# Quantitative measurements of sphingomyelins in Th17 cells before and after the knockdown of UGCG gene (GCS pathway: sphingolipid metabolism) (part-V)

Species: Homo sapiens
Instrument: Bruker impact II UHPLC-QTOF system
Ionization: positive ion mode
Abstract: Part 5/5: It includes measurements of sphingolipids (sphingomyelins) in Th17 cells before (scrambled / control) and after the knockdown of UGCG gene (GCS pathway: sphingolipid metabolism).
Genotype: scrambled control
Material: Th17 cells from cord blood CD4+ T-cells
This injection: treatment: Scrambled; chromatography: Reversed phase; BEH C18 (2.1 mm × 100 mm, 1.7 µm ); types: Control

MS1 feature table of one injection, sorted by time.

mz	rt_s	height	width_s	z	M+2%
908.530	374	1.4e3	3	1	-
907.529	374	1.4e3	9	-	-
1175.853	374	1.3e3	3	2	-
786.276	374	1.2e3	3	2	-
764.028	374	1.2e3	3	-	-
554.510	374	1.2e3	2	-	-
761.473	375	7.0e3	5	-	-
881.513	375	6.4e3	5	1	70
677.525	375	3.5e3	5	-	-
551.499	375	3.4e3	4	1	-
761.017	375	3.3e3	4	3	-
761.317	375	2.5e3	7	-	-
759.920	375	2.5e3	4	3	-
786.809	375	2.3e3	5	-	-
761.848	375	1.9e3	5	-	-
759.706	375	1.9e3	5	-	-
762.754	375	1.8e3	5	-	-
759.218	375	1.7e3	10	-	-
402.775	375	1.6e3	5	-	-
762.890	375	1.6e3	4	3	-
763.832	375	1.4e3	3	-	-
763.729	375	1.4e3	4	-	-
1542.117	375	1.3e3	3	1	-
804.547	375	1.3e3	3	-	-
786.319	375	1.3e3	3	-	-
763.954	375	1.2e3	4	-	-
763.774	375	1.2e3	4	2	-
825.032	375	1.0e3	3	-	-
761.416	375	5.2e3	6	1	-
867.501	375	5.2e3	4	1	66
760.224	375	5.0e3	4	-	-
761.072	375	4.4e3	6	-	-
761.237	375	4.2e3	5	1	32
760.054	375	3.4e3	6	-	-
761.138	375	3.1e3	7	-	-
792.039	375	3.1e3	4	-	-
1520.136	375	2.5e3	3	1	-
791.038	375	2.4e3	4	-	-
1162.344	375	2.4e3	3	2	-
762.856	375	2.0e3	5	1	-
759.400	375	2.0e3	4	-	-
761.877	375	1.8e3	7	-	-
763.427	375	1.7e3	11	-	-
761.837	375	1.7e3	5	3	-
826.033	375	1.4e3	3	-	-
763.377	375	1.4e3	5	-	-
736.057	375	1.4e3	4	-	-
813.026	375	1.3e3	4	-	-
786.341	375	1.2e3	5	-	-
764.377	375	1.1e3	3	-	-
763.995	375	1.1e3	4	-	-
760.148	376	4.2e3	5	-	-
734.205	376	3.5e3	4	-	-
735.208	376	3.2e3	4	1	-
1494.123	376	3.1e3	4	1	41
759.993	376	2.8e3	5	-	-
884.514	376	2.6e3	7	-	-
1149.337	376	2.5e3	3	2	-
762.023	376	2.1e3	7	-	-
736.131	376	1.8e3	3	-	-
736.330	376	1.7e3	4	-	-
762.965	376	1.7e3	4	-	-
762.723	376	1.6e3	6	3	-
762.271	376	1.5e3	4	-	-
765.021	376	1.5e3	3	-	-
763.312	376	1.3e3	4	2	-
736.971	376	1.3e3	3	-	-
737.046	376	1.2e3	3	-	-
855.498	376	5.0e3	5	1	68
816.546	376	4.9e3	5	1	-
841.486	376	3.6e3	6	1	60
734.163	376	3.0e3	6	1	-
778.030	376	2.9e3	4	2	-
735.045	376	2.9e3	4	3	-
734.998	376	2.6e3	5	-	-
735.243	376	2.4e3	4	-	-
1516.105	376	2.1e3	2	1	-
733.928	376	2.1e3	4	3	-
736.369	376	2.0e3	4	-	-
1136.330	376	2.0e3	3	2	-
735.931	376	1.8e3	5	3	-
1468.108	376	1.7e3	2	-	-
736.106	376	1.4e3	3	-	-
736.702	376	1.3e3	3	-	-
737.182	376	1.2e3	4	-	-
736.667	376	1.0e3	3	-	-
757.049	377	6.0e3	4	1	-
813.540	377	4.9e3	9	-	-
734.023	377	2.6e3	4	-	-
735.112	377	2.6e3	3	-	-
890.649	377	2.5e3	5	1	-
733.503	377	1.8e3	7	-	-
760.710	377	1.8e3	9	1	-
820.608	377	1.7e3	5	-	-
766.026	377	1.4e3	3	-	-
748.521	377	7.7e3	5	1	-
840.509	377	6.3e3	7	1	30
764.497	377	1.8e3	3	-	-
712.284	378	4.3e3	5	-	-
713.286	378	3.4e3	4	1	-
